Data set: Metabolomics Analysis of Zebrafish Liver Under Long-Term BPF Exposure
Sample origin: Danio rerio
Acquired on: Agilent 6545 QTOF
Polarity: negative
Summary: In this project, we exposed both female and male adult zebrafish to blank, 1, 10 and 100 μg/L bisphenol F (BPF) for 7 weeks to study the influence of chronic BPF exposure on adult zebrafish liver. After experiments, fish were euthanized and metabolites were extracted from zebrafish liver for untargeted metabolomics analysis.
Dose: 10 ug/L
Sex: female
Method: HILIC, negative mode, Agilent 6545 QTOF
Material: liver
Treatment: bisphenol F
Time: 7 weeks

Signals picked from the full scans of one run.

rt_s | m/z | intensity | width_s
85 | 210.9 | 4.1e2 | 9
85 | 485.1 | 2.8e2 | 11
86 | 232.9 | 2.8e2 | 6
93 | 92.0 | 3.9e2 | 10
95 | 284.3 | 2.7e2 | 10
96 | 121.0 | 4.1e2 | 13
97 | 93.0 | 2.8e2 | 6
98 | 75.0 | 3.9e2 | 12
100 | 848.6 | 3.4e2 | 8
101 | 205.9 | 3.7e2 | 10
102 | 804.6 | 4.1e2 | 10
102 | 381.2 | 3.6e2 | 12
102 | 966.0 | 3.5e2 | 123
102 | 165.0 | 2.8e2 | 8
103 | 117.9 | 3.4e2 | 13
103 | 885.5 | 3.2e2 | 6
104 | 763.5 | 4.2e2 | 9
104 | 895.6 | 4.0e2 | 10
104 | 834.5 | 3.9e2 | 9
104 | 844.6 | 3.9e2 | 11
104 | 788.5 | 3.4e2 | 5
104 | 881.5 | 2.8e2 | 8
105 | 851.6 | 3.6e2 | 10
105 | 265.1 | 3.0e2 | 11
106 | 890.5 | 3.9e2 | 13
107 | 203.9 | 4.1e2 | 10
107 | 139.0 | 2.5e2 | 5
108 | 497.2 | 3.1e2 | 5
110 | 296.1 | 3.8e2 | 5
111 | 123.9 | 4.1e2 | 150
111 | 125.9 | 3.6e2 | 16
114 | 89.0 | 4.0e2 | 8
115 | 81.0 | 3.1e2 | 16
116 | 284.3 | 3.8e2 | 68
118 | 143.0 | 3.5e2 | 45
121 | 180.0 | 2.9e2 | 7
124 | 256.2 | 3.6e2 | 15
128 | 256.9 | 2.9e2 | 4
130 | 161.0 | 2.9e2 | 7
133 | 323.1 | 2.5e2 | 6
135 | 210.9 | 2.8e2 | 12
138 | 537.2 | 4.0e2 | 11
138 | 485.1 | 3.5e2 | 17
140 | 105.9 | 2.4e2 | 22
143 | 232.9 | 4.1e2 | 12
144 | 89.0 | 2.7e2 | 13
145 | 256.2 | 3.5e2 | 21
147 | 126.9 | 3.9e2 | 9
147 | 93.0 | 3.8e2 | 116
147 | 125.9 | 3.2e2 | 11
147 | 339.2 | 3.1e2 | 6
160 | 221.1 | 3.5e2 | 7
164 | 395.0 | 3.7e2 | 5
169 | 340.0 | 3.7e2 | 11
170 | 302.1 | 3.8e2 | 11
172 | 256.2 | 3.0e2 | 12
172 | 129.1 | 2.6e2 | 14
173 | 85.0 | 2.8e2 | 13
174 | 71.0 | 2.9e2 | 7
177 | 256.2 | 2.8e2 | 9
179 | 154.9 | 3.7e2 | 16
180 | 384.0 | 3.4e2 | 12
184 | 198.0 | 2.8e2 | 8
186 | 105.9 | 3.2e2 | 13
187 | 256.2 | 4.0e2 | 10
188 | 180.0 | 4.1e2 | 14
189 | 256.2 | 2.9e2 | 7
190 | 279.0 | 3.9e2 | 9
190 | 136.0 | 3.3e2 | 7
191 | 171.1 | 3.8e2 | 71
191 | 462.2 | 3.8e2 | 6
195 | 437.2 | 3.1e2 | 10
195 | 322.1 | 2.6e2 | 6
196 | 400.1 | 3.0e2 | 13
197 | 297.2 | 3.6e2 | 45
198 | 281.0 | 3.9e2 | 16
200 | 359.0 | 3.2e2 | 12
202 | 250.1 | 4.0e2 | 15
205 | 171.1 | 2.7e2 | 17
210 | 103.0 | 2.7e2 | 13
214 | 81.0 | 3.4e2 | 53
214 | 105.9 | 3.1e2 | 9
214 | 403.9 | 2.6e2 | 13
215 | 154.1 | 4.2e2 | 26
217 | 154.9 | 4.1e2 | 25
221 | 171.1 | 2.5e2 | 8
226 | 85.0 | 3.8e2 | 9
229 | 365.0 | 3.7e2 | 9
229 | 105.9 | 3.5e2 | 5
230 | 71.0 | 4.0e2 | 19
230 | 184.1 | 3.5e2 | 22
232 | 338.0 | 3.5e2 | 6
232 | 347.0 | 3.1e2 | 6
233 | 356.1 | 4.0e2 | 8
233 | 87.0 | 4.0e2 | 8
235 | 87.0 | 3.8e2 | 25
235 | 299.0 | 3.4e2 | 4
236 | 85.0 | 4.0e2 | 6
237 | 560.9 | 3.9e2 | 168
250 | 587.3 | 3.5e2 | 5
252 | 188.1 | 3.9e2 | 9
259 | 105.9 | 3.0e2 | 9
261 | 514.7 | 3.7e2 | 5
264 | 501.7 | 3.3e2 | 5
264 | 256.1 | 3.2e2 | 20
267 | 194.9 | 3.4e2 | 10
268 | 141.0 | 3.0e2 | 32
270 | 306.9 | 3.7e2 | 11
272 | 325.0 | 4.2e2 | 15
277 | 293.2 | 3.5e2 | 5
277 | 149.0 | 3.2e2 | 4
278 | 157.1 | 4.0e2 | 17
279 | 92.0 | 3.0e2 | 23
279 | 302.0 | 2.7e2 | 5
280 | 337.0 | 4.2e2 | 13
280 | 143.1 | 4.0e2 | 26
281 | 169.9 | 3.8e2 | 7
282 | 102.1 | 3.8e2 | 15
284 | 101.0 | 4.0e2 | 44
284 | 101.1 | 3.5e2 | 13
284 | 87.0 | 4.2e2 | 19
284 | 337.0 | 3.1e2 | 4
285 | 167.9 | 4.0e2 | 9
285 | 216.1 | 3.2e2 | 5
286 | 560.9 | 4.0e2 | 6
286 | 187.1 | 3.6e2 | 4
287 | 187.0 | 3.7e2 | 7
288 | 215.0 | 4.2e2 | 20
288 | 236.1 | 3.4e2 | 7
288 | 138.0 | 3.0e2 | 6
289 | 111.0 | 3.3e2 | 18
289 | 75.0 | 3.0e2 | 13
291 | 140.1 | 4.2e2 | 36
292 | 288.9 | 3.2e2 | 5
294 | 226.0 | 4.3e2 | 11
294 | 165.0 | 4.2e2 | 12
294 | 330.9 | 4.2e2 | 5
294 | 180.0 | 3.8e2 | 6
295 | 248.1 | 4.1e2 | 7
295 | 256.1 | 4.0e2 | 7
295 | 92.9 | 3.6e2 | 7
295 | 136.9 | 3.5e2 | 4
296 | 133.0 | 2.3e2 | 5
299 | 133.0 | 4.0e2 | 14
302 | 143.1 | 3.8e2 | 17
304 | 309.0 | 3.5e2 | 8
306 | 85.0 | 3.1e2 | 15
308 | 71.0 | 3.2e2 | 14
309 | 293.2 | 3.9e2 | 46
310 | 336.9 | 3.1e2 | 9
311 | 157.1 | 3.8e2 | 26
312 | 131.0 | 4.2e2 | 5
312 | 272.9 | 3.3e2 | 8
313 | 173.1 | 3.8e2 | 7
313 | 105.9 | 3.1e2 | 23
314 | 250.1 | 3.5e2 | 5
316 | 143.1 | 3.8e2 | 14
317 | 140.1 | 3.4e2 | 23
319 | 169.1 | 3.7e2 | 25
320 | 354.0 | 4.2e2 | 7
321 | 145.0 | 3.8e2 | 12
322 | 560.9 | 3.7e2 | 29
323 | 236.1 | 3.4e2 | 7
325 | 315.1 | 4.0e2 | 5
325 | 111.0 | 3.0e2 | 20
325 | 190.0 | 3.0e2 | 6
325 | 211.0 | 2.5e2 | 6
328 | 168.0 | 3.8e2 | 4
332 | 85.0 | 3.4e2 | 12
333 | 157.1 | 3.5e2 | 19
334 | 414.1 | 3.1e2 | 5
335 | 188.0 | 3.7e2 | 8
336 | 97.0 | 3.9e2 | 6
340 | 87.0 | 3.7e2 | 37
341 | 141.0 | 2.4e2 | 6
342 | 560.9 | 3.4e2 | 16
344 | 140.1 | 3.2e2 | 5
344 | 237.1 | 3.0e2 | 13
346 | 353.1 | 3.9e2 | 14
346 | 190.0 | 3.0e2 | 10
347 | 164.0 | 3.6e2 | 7
349 | 157.1 | 3.0e2 | 10
350 | 169.1 | 3.4e2 | 14
350 | 229.0 | 3.2e2 | 11
350 | 157.1 | 2.8e2 | 9
351 | 293.2 | 3.6e2 | 16
352 | 216.0 | 2.7e2 | 15
353 | 345.1 | 3.2e2 | 7
353 | 141.0 | 2.9e2 | 9
354 | 105.9 | 3.7e2 | 49
355 | 95.0 | 3.0e2 | 19
356 | 191.1 | 3.9e2 | 6
357 | 101.1 | 2.9e2 | 8
358 | 123.9 | 3.3e2 | 24
364 | 112.0 | 3.8e2 | 7
365 | 630.1 | 3.8e2 | 7
371 | 256.1 | 4.1e2 | 5
371 | 999.1 | 4.0e2 | 11
375 | 143.1 | 3.7e2 | 23
376 | 121.0 | 2.7e2 | 11
378 | 155.1 | 4.1e2 | 6
380 | 103.0 | 2.6e2 | 15
381 | 209.0 | 4.2e2 | 5
381 | 560.9 | 3.3e2 | 24
381 | 165.0 | 2.7e2 | 6
382 | 125.0 | 4.0e2 | 5
382 | 97.0 | 3.8e2 | 23
386 | 481.2 | 3.8e2 | 5
386 | 167.0 | 3.0e2 | 10
387 | 101.1 | 4.1e2 | 7
387 | 159.0 | 3.6e2 | 7
392 | 165.0 | 3.5e2 | 9
395 | 293.2 | 3.8e2 | 6
395 | 173.0 | 3.7e2 | 5
395 | 105.9 | 3.4e2 | 11
395 | 101.0 | 3.3e2 | 14
396 | 171.0 | 3.2e2 | 6
397 | 182.0 | 3.4e2 | 4
398 | 89.0 | 3.1e2 | 5
399 | 101.1 | 2.6e2 | 6
400 | 111.0 | 4.0e2 | 6
400 | 189.0 | 3.9e2 | 5
400 | 143.1 | 3.5e2 | 31
406 | 635.1 | 3.4e2 | 5
410 | 101.0 | 2.7e2 | 8
414 | 143.1 | 3.1e2 | 11
419 | 114.0 | 3.0e2 | 9
420 | 87.0 | 2.9e2 | 7
422 | 157.1 | 2.9e2 | 6
423 | 200.1 | 3.7e2 | 7
431 | 166.1 | 3.9e2 | 49
431 | 557.1 | 3.9e2 | 4
433 | 143.1 | 2.9e2 | 14
434 | 560.9 | 2.9e2 | 25
435 | 105.9 | 3.8e2 | 33
435 | 270.0 | 3.3e2 | 6
436 | 157.1 | 3.4e2 | 51
436 | 194.9 | 3.1e2 | 8
445 | 930.2 | 2.9e2 | 4
451 | 699.1 | 2.9e2 | 5
453 | 560.9 | 2.9e2 | 7
454 | 175.0 | 3.5e2 | 16
454 | 176.9 | 3.2e2 | 6
455 | 254.9 | 3.2e2 | 12
457 | 143.1 | 3.5e2 | 28
466 | 115.1 | 4.1e2 | 45
466 | 87.0 | 3.2e2 | 15
467 | 535.0 | 4.0e2 | 4
467 | 163.0 | 3.7e2 | 32
472 | 77.0 | 3.7e2 | 25
477 | 151.0 | 3.5e2 | 8
478 | 96.0 | 3.2e2 | 13
480 | 166.1 | 2.8e2 | 13
489 | 143.9 | 3.2e2 | 12
490 | 166.1 | 3.3e2 | 7
492 | 250.0 | 4.1e2 | 6
492 | 143.1 | 3.2e2 | 19
493 | 742.1 | 3.6e2 | 5
498 | 87.0 | 2.5e2 | 7
503 | 77.0 | 3.9e2 | 38
509 | 154.9 | 2.5e2 | 8
510 | 166.1 | 3.1e2 | 14
510 | 101.1 | 2.4e2 | 5
511 | 96.0 | 4.1e2 | 30
521 | 167.0 | 3.7e2 | 9
521 | 87.0 | 2.8e2 | 7
523 | 143.1 | 3.4e2 | 24
530 | 338.8 | 3.2e2 | 4
532 | 81.0 | 3.3e2 | 66
535 | 304.9 | 3.6e2 | 4
536 | 140.9 | 4.1e2 | 8
537 | 184.9 | 4.0e2 | 8
537 | 166.9 | 3.8e2 | 7
537 | 157.1 | 2.9e2 | 6
539 | 601.0 | 3.1e2 | 4
553 | 143.1 | 3.6e2 | 29
562 | 302.1 | 4.2e2 | 6
562 | 166.1 | 2.4e2 | 9
572 | 97.0 | 3.5e2 | 34
573 | 157.1 | 2.8e2 | 26
578 | 107.9 | 2.7e2 | 14
585 | 123.0 | 2.6e2 | 11
590 | 143.1 | 2.9e2 | 10
592 | 232.9 | 2.7e2 | 5
600 | 97.0 | 3.3e2 | 27
605 | 238.9 | 3.6e2 | 10
607 | 81.0 | 3.1e2 | 5
612 | 107.9 | 2.7e2 | 18
613 | 81.0 | 3.1e2 | 13
614 | 143.1 | 3.5e2 | 13
621 | 560.9 | 3.0e2 | 20
626 | 107.9 | 3.0e2 | 17
627 | 115.1 | 4.0e2 | 179
640 | 560.9 | 2.6e2 | 9
641 | 81.0 | 3.5e2 | 5
643 | 97.0 | 4.2e2 | 45
643 | 143.1 | 2.5e2 | 9
652 | 560.9 | 2.7e2 | 12
660 | 121.0 | 2.3e2 | 7
668 | 97.0 | 3.2e2 | 16
676 | 116.9 | 3.9e2 | 46
676 | 143.1 | 3.0e2 | 17
684 | 107.9 | 3.0e2 | 20
686 | 293.2 | 3.8e2 | 221
694 | 81.0 | 3.1e2 | 26
711 | 560.9 | 2.9e2 | 47
715 | 107.9 | 3.1e2 | 25
716 | 250.0 | 3.3e2 | 22
718 | 560.9 | 3.1e2 | 7
727 | 85.0 | 2.3e2 | 11
732 | 96.0 | 3.9e2 | 68
732 | 97.0 | 3.1e2 | 11
739 | 157.1 | 2.5e2 | 8
740 | 250.0 | 2.4e2 | 11
742 | 107.9 | 2.9e2 | 5
745 | 194.9 | 3.2e2 | 25
749 | 123.9 | 2.8e2 | 10
752 | 81.0 | 3.5e2 | 15
755 | 97.0 | 2.9e2 | 22
759 | 107.9 | 3.3e2 | 25
769 | 81.0 | 3.2e2 | 18
801 | 339.9 | 3.0e2 | 7
802 | 293.2 | 2.7e2 | 22
808 | 115.1 | 2.9e2 | 26
819 | 293.2 | 2.7e2 | 7
833 | 234.9 | 3.2e2 | 6
836 | 89.0 | 2.9e2 | 7
840 | 234.9 | 2.7e2 | 7
869 | 77.0 | 3.5e2 | 19
871 | 293.2 | 2.7e2 | 11
874 | 115.1 | 3.1e2 | 29
879 | 96.0 | 3.2e2 | 6
889 | 133.0 | 2.9e2 | 10
895 | 115.1 | 3.1e2 | 18
895 | 293.2 | 2.5e2 | 12
911 | 77.0 | 3.1e2 | 15
911 | 123.9 | 3.0e2 | 15
933 | 115.1 | 2.7e2 | 10
935 | 293.2 | 3.0e2 | 30
959 | 123.9 | 3.3e2 | 23
969 | 415.0 | 3.2e2 | 27
971 | 103.0 | 3.6e2 | 13
974 | 246.0 | 3.3e2 | 34
980 | 265.0 | 3.5e2 | 24
990 | 183.0 | 3.1e2 | 37
995 | 325.0 | 3.5e2 | 40
1008 | 85.0 | 3.6e2 | 51
1010 | 415.0 | 3.2e2 | 17
1015 | 246.0 | 3.3e2 | 13
1022 | 957.0 | 2.6e2 | 7
1034 | 325.0 | 3.3e2 | 41
1044 | 265.0 | 3.0e2 | 20
1045 | 246.0 | 4.1e2 | 37
1045 | 129.0 | 2.7e2 | 16
1053 | 129.0 | 2.8e2 | 6
1058 | 196.0 | 3.7e2 | 60
1062 | 491.0 | 3.9e2 | 156
1064 | 183.0 | 2.6e2 | 6
1068 | 95.0 | 3.3e2 | 23
1070 | 325.0 | 3.1e2 | 4
1078 | 85.0 | 3.2e2 | 34
1083 | 246.0 | 3.0e2 | 21
1083 | 495.0 | 2.6e2 | 13
1096 | 325.0 | 2.9e2 | 27
1096 | 957.0 | 2.8e2 | 9
1096 | 265.0 | 2.7e2 | 10
1096 | 415.0 | 2.6e2 | 7
1097 | 246.0 | 3.3e2 | 15
1097 | 95.0 | 2.8e2 | 14
1102 | 183.0 | 3.1e2 | 22
1104 | 85.0 | 3.5e2 | 16
1104 | 129.0 | 2.9e2 | 8
1110 | 957.0 | 2.7e2 | 21
1122 | 265.0 | 3.7e2 | 8
1124 | 246.0 | 3.1e2 | 11
1126 | 196.0 | 3.1e2 | 24
1130 | 491.0 | 3.1e2 | 72
1130 | 325.0 | 2.9e2 | 14
1134 | 265.0 | 2.8e2 | 10
1140 | 85.0 | 3.4e2 | 49
1150 | 325.0 | 3.1e2 | 20
1150 | 183.0 | 2.7e2 | 11
1155 | 265.0 | 3.2e2 | 22
1156 | 129.0 | 2.7e2 | 5
1159 | 196.0 | 3.3e2 | 35
1163 | 129.0 | 2.5e2 | 5
1165 | 957.0 | 2.4e2 | 14
1172 | 246.0 | 3.9e2 | 74
1172 | 325.0 | 3.7e2 | 9
1174 | 183.0 | 3.0e2 | 16
1175 | 415.0 | 2.4e2 | 5
1180 | 129.0 | 3.3e2 | 6
1181 | 95.0 | 3.4e2 | 18
1184 | 91.0 | 2.8e2 | 9
1189 | 196.0 | 3.9e2 | 34
1194 | 325.0 | 3.3e2 | 12
1195 | 129.0 | 2.7e2 | 16
1200 | 957.0 | 2.6e2 | 17
1202 | 85.0 | 3.3e2 | 32
1220 | 491.0 | 3.9e2 | 152
